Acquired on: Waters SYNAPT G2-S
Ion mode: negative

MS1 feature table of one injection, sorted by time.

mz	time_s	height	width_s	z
376.144	140	4.6e2	7	-
776.062	140	3.5e2	27	-
232.994	140	3.3e2	8	-
790.973	140	2.7e2	14	-
245.478	141	1.1e3	6	-
227.129	141	8.4e2	8	-
179.882	141	5.4e2	24	-
792.177	141	5.0e2	6	-
321.156	141	4.1e2	6	-
927.155	141	2.7e2	7	-
300.136	141	2.3e2	6	-
245.463	142	9.3e2	7	-
711.128	142	7.8e2	6	-
345.040	142	5.9e2	10	-
263.022	142	5.8e2	11	-
330.066	142	5.5e2	7	-
262.986	142	5.4e2	12	-
245.615	142	5.3e2	13	-
378.160	142	3.5e2	11	-
419.031	142	3.0e2	8	-
342.980	142	2.9e2	19	-
486.017	142	2.6e2	13	-
570.038	142	2.5e2	6	-
756.082	142	2.0e2	12	-
769.205	143	1.3e3	4	-
361.024	143	1.0e3	33	-
245.351	143	8.1e2	16	-
187.007	143	7.1e2	11	-
245.598	143	5.5e2	20	-
721.070	143	4.7e2	22	-
260.987	143	3.0e2	10	-
274.011	145	1.5e3	9	-
365.019	145	1.5e3	48	1
841.152	145	1.2e3	6	-
595.132	145	7.9e2	8	-
400.169	145	4.7e2	5	-
301.024	145	3.2e2	19	-
1037.149	145	3.0e2	13	-
332.119	145	3.0e2	6	-
440.994	145	2.6e2	9	-
